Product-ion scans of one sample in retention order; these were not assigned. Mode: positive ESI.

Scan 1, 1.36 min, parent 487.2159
(72.0813,8)
(145.0282,23)
(177.0548,52)
(178.0579,31)
(179.0424,8)
(222.1122,33)
(223.1156,16)
(234.1124,16)
(235.1136,9)
(333.0788,100)
(335.0953,29)
(345.8021,8)
(437.1857,8)

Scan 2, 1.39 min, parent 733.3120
(88.9873,5)
(91.9625,7)
(102.9158,6)
(199.2106,6)
(222.1120,13)
(349.1848,7)
(387.2092,6)
(405.2137,8)
(417.7603,7)
(569.2644,11)
(733.3131,100)

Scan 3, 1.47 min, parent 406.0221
(76.8757,3)
(93.0828,4)
(117.0335,8)
(123.0604,3)
(145.0284,50)
(149.0593,5)
(177.0547,100)
(223.0058,4)
(248.9845,4)
(290.0117,4)
(302.9944,14)
(308.0216,8)
(352.9930,9)
(362.0304,7)

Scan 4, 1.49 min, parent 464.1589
(103.0547,11)
(131.0493,100)
(163.0754,47)

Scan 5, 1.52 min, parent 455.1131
(84.9604,33)
(119.0496,6)
(145.0288,12)
(177.0544,29)
(235.9995,17)
(237.0066,19)
(251.0225,8)
(254.0098,11)
(267.0411,13)
(279.0175,8)
(282.0659,13)
(285.0522,8)
(294.1121,18)
(300.0753,10)
(335.0470,19)
(350.0690,16)
(353.0573,15)
(368.0806,46)
(386.0909,37)
(396.0752,23)
(414.0860,87)
(432.0966,100)

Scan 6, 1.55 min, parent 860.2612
(91.0548,5)
(119.0494,14)
(124.0396,11)
(147.0442,16)
(175.0391,55)
(207.0653,100)
(369.1176,4)

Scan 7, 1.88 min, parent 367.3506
(58.0658,2)
(69.0705,2)
(81.0339,5)
(100.1124,100)
(101.1156,35)
(126.1275,4)
(322.2935,3)
(367.3502,69)

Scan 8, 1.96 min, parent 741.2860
(98.9756,4)
(116.9860,4)
(158.9964,5)
(170.9964,6)
(177.0072,6)
(189.0065,7)
(201.0063,5)
(213.0062,4)
(219.0169,26)
(237.0276,53)
(243.0168,5)
(255.0393,3)
(255.1273,9)
(261.0282,21)
(273.1375,9)
(279.0381,74)
(315.1479,3)
(333.0502,7)
(375.0586,4)
(393.0701,17)
(483.1017,4)
(741.2836,100)

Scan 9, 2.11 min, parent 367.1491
(76.0130,3)
(83.0723,3)
(100.1126,20)
(101.1159,4)
(367.1489,100)

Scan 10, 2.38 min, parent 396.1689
(131.0012,12)
(135.0802,100)
(136.0836,39)
(137.0859,21)
(149.0119,9)
(171.0557,12)
(174.0620,9)
(180.0616,46)
(189.0671,10)
(193.0697,16)
(199.0690,8)
(202.0752,5)
(208.0746,56)
(209.1167,63)
(210.1202,54)
(211.1225,54)
(217.0801,17)
(225.0424,5)
(292.2270,13)
(310.2368,7)
(379.2036,7)
(396.1706,58)

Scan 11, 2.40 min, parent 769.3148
(98.9762,5)
(145.1649,3)
(177.0065,7)
(189.0064,6)
(201.0068,4)
(219.0173,28)
(237.0278,64)
(261.0273,21)
(279.0386,79)
(283.1580,10)
(301.1681,8)
(333.0500,10)
(373.0451,4)
(393.0690,17)
(397.1879,4)
(483.1052,4)
(593.5573,4)
(744.4453,4)
(762.7957,4)
(769.3157,100)

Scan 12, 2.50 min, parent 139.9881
(56.9657,6)
(57.9357,4)
(74.0973,100)
(98.9847,3)
(114.0894,14)
(116.9723,25)
(129.9789,3)

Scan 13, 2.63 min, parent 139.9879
(56.9656,4)
(57.9355,3)
(74.0971,100)
(114.0891,15)
(116.9722,22)

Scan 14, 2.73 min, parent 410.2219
(56.9656,5)
(203.0079,4)
(217.0747,5)
(229.0749,51)
(247.0854,56)
(258.0774,4)
(316.0069,5)
(333.1730,22)
(351.1839,39)
(369.1953,68)
(387.2055,100)

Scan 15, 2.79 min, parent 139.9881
(56.9657,4)
(57.9357,4)
(74.0972,100)
(114.0893,14)
(116.9722,21)

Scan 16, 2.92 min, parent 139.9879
(56.9656,5)
(57.9357,4)
(74.0972,100)
(98.9847,2)
(114.0893,12)
(116.9722,22)

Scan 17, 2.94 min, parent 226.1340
(84.9604,14)
(90.9773,2)
(102.9706,3)
(114.9568,5)
(115.9642,3)
(116.9724,8)
(117.9800,21)
(132.9672,6)
(133.9747,2)
(134.0124,2)
(139.9880,3)
(140.9954,3)
(143.9964,2)
(150.9774,2)
(161.9697,20)
(162.0073,16)
(179.9806,5)
(180.0172,4)
(184.9863,1)
(210.9207,2)
(220.9068,2)
(226.1338,100)

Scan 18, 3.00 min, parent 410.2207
(138.8698,4)
(229.0738,50)
(239.0570,4)
(247.0841,41)
(257.0688,8)
(258.0771,10)
(259.0855,4)
(276.0857,9)
(293.0544,4)
(293.8123,3)
(333.1718,12)
(351.1844,19)
(369.1937,44)
(387.2044,100)
(410.2235,5)

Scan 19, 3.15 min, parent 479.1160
(149.0128,4)
(172.0969,3)
(201.8510,3)
(207.0327,4)
(216.0610,3)
(276.1313,4)
(341.1057,18)
(367.1230,5)
(397.1328,16)
(433.1068,8)
(479.1158,100)

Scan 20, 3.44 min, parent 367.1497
(101.1153,2)
(285.8737,2)
(315.8856,3)
(331.1738,3)
(343.8792,4)
(344.3737,2)
(367.1486,100)

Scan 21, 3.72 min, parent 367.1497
(57.0340,2)
(58.0698,2)
(78.9445,2)
(100.1126,2)
(144.0090,2)
(343.8808,3)
(347.9238,2)
(363.3800,2)
(367.1497,100)

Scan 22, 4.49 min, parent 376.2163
(56.9657,9)
(62.0677,5)
(67.0319,6)
(74.0985,6)
(157.0193,6)
(208.0418,7)
(251.0007,6)
(317.1795,25)
(335.1892,100)
(353.1998,34)

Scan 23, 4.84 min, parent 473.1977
(61.0366,3)
(64.8929,3)
(154.9421,9)
(172.9523,30)
(190.9629,22)
(210.9681,12)
(228.9786,22)
(246.9881,5)
(319.1937,13)
(337.2046,19)
(387.7308,3)
(409.0263,3)
(455.1879,10)
(473.1975,100)

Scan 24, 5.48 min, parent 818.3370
(57.0343,31)
(82.0981,4)
(85.9751,4)
(97.9341,4)
(131.0339,100)
(135.0800,10)
(172.1675,4)
(173.0960,14)
(192.8265,4)
(219.1026,5)
(265.1064,31)
(312.6627,4)
(376.2791,4)
(424.2854,4)
(577.2399,9)
(744.5822,5)
(818.3364,12)

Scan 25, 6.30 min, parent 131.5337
(78.9993,3)
(86.0971,3)
(88.0049,68)
(97.0101,100)
(106.0153,12)
(111.0206,3)
(115.9644,24)
(116.9724,10)

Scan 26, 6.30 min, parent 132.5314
(59.9312,2)
(79.9972,3)
(86.0970,4)
(88.0049,8)
(89.0026,72)
(97.0101,10)
(98.0078,100)
(100.0148,4)
(101.0115,3)
(107.0130,10)
(112.0183,2)
(115.9644,3)
(117.9598,22)
(118.9678,7)

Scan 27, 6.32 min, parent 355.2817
(70.0731,6)
(106.9302,6)
(218.8684,8)
(308.8994,27)
(326.9125,7)
(331.9140,12)
(355.2817,100)

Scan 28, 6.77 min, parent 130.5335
(59.0613,2)
(72.0816,5)
(72.9379,3)
(77.9993,3)
(85.0767,3)
(87.0046,100)
(89.9404,2)
(96.0098,22)
(107.9511,2)
(113.9639,28)

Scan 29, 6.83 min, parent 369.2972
(90.9773,4)
(369.2986,100)

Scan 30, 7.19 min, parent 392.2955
(73.0292,5)
(89.0604,10)
(149.0237,15)
(151.0970,7)
(308.9961,6)
(320.2603,6)
(392.2955,100)

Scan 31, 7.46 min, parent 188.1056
(62.9297,5)
(64.9280,6)
(65.0268,14)
(106.0528,67)
(107.0607,23)
(120.0559,4)
(121.9661,18)
(122.0713,4)
(123.9645,27)
(123.9818,29)
(146.0709,4)
(146.9974,11)
(147.0664,20)
(147.0789,51)
(148.0746,4)
(148.0869,4)
(161.0822,4)
(164.9913,14)
(165.0081,100)
(165.0767,6)
(175.0043,5)
(188.1057,8)

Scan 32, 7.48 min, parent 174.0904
(52.0192,2)
(65.0270,11)
(68.0377,2)
(92.0377,67)
(94.0533,2)
(96.0325,2)
(106.0532,13)
(107.0486,2)
(110.0482,2)
(111.0558,3)
(132.0559,3)
(133.0638,57)
(147.0795,10)
(174.0903,100)

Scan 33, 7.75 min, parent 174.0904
(52.0191,2)
(65.0270,9)
(92.0377,58)
(106.0531,11)
(107.0484,2)
(111.0558,3)
(132.0564,4)
(133.0638,46)
(134.0715,2)
(147.0794,9)
(159.0667,2)
(174.0904,100)

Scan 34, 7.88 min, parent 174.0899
(52.0190,2)
(65.0267,8)
(92.0373,57)
(106.0528,9)
(111.0553,3)
(132.0553,3)
(133.0634,48)
(134.0710,1)
(147.0674,1)
(147.0786,9)
(159.0669,1)
(174.0897,100)

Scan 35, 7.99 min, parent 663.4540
(57.0709,36)
(147.1171,6)
(251.0474,7)
(327.0780,69)
(383.1409,56)
(439.2034,58)
(439.2634,3)
(439.3352,3)
(495.2661,100)
(551.3286,29)
(607.3036,4)
(607.3914,42)
(663.4547,50)

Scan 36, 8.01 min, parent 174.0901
(52.0190,3)
(65.0268,12)
(92.0374,83)
(106.0529,14)
(110.0476,2)
(111.0554,3)
(132.0552,3)
(133.0634,60)
(147.0788,11)
(174.0899,100)

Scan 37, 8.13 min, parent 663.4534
(57.0709,28)
(196.0146,4)
(251.0469,5)
(251.9653,4)
(259.1205,4)
(327.0768,46)
(383.1410,50)
(439.2037,51)
(495.2655,100)
(551.3250,29)
(607.3927,27)
(663.4561,67)

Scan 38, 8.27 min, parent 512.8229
(82.8999,2)
(87.0448,3)
(89.0604,100)
(93.8738,3)
(107.0709,5)
(133.0862,39)
(177.1123,11)
(221.9908,3)
(283.1749,5)
(327.2021,50)
(495.3891,5)

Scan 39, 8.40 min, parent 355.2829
(51.9410,2)
(62.0658,1)
(66.0106,1)
(82.9456,1)
(83.1022,1)
(84.9606,4)
(90.9775,7)
(204.8899,5)
(214.8739,6)
(218.8687,11)
(220.8833,2)
(236.8789,3)
(248.8792,1)
(258.8637,2)
(276.8747,5)
(297.7311,1)
(308.9001,34)
(326.9102,6)
(331.9169,11)
(355.2825,100)

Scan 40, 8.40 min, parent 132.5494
(79.9973,3)
(88.0050,9)
(89.0027,86)
(97.0103,10)
(98.0079,100)
(100.0150,3)
(101.0120,2)
(107.0131,10)
(112.0183,2)
(115.9647,4)
(117.9600,27)
(118.9679,9)

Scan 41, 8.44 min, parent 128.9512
(70.9427,4)
(77.0018,3)
(83.0497,2)
(85.0077,20)
(86.0072,100)
(94.0127,7)
(95.0125,21)
(109.0233,2)
(111.9689,29)
(112.1003,24)
(123.9666,3)

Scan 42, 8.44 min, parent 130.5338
(77.9995,4)
(87.0048,100)
(96.0100,12)
(113.9642,26)

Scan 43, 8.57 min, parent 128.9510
(69.9347,7)
(70.9428,4)
(77.0015,2)
(85.0074,3)
(86.0070,100)
(87.0560,2)
(87.9450,6)
(95.0121,22)
(105.9556,6)
(111.9687,26)
(112.0997,6)
(123.9655,11)

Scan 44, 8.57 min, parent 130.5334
(71.9301,3)
(72.9379,3)
(77.9994,5)
(87.0047,100)
(90.9482,2)
(96.0098,11)
(107.9508,3)
(113.9640,24)
(125.9611,8)

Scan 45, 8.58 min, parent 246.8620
(55.9353,4)
(84.9603,4)
(113.8851,3)
(145.0066,3)
(180.8890,7)
(183.9249,4)
(190.0635,12)
(190.9158,3)
(197.8911,4)
(198.8994,3)
(199.0645,6)
(201.0790,3)
(208.8837,19)
(208.9263,3)
(215.9012,3)
(217.0757,4)
(219.0906,100)
(223.9188,4)
(226.8939,56)
(236.8789,3)
(236.9223,3)
(245.0443,2)

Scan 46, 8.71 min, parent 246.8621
(55.9352,2)
(72.9380,2)
(84.9604,9)
(145.0060,3)
(154.0052,3)
(180.8879,6)
(188.0471,2)
(190.0635,10)
(190.9162,3)
(198.8977,5)
(199.0634,5)
(208.8832,11)
(208.9260,4)
(215.9018,2)
(219.0900,100)
(226.8933,42)

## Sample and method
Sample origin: Solanum tuberosum
MS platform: Orbitrap
Study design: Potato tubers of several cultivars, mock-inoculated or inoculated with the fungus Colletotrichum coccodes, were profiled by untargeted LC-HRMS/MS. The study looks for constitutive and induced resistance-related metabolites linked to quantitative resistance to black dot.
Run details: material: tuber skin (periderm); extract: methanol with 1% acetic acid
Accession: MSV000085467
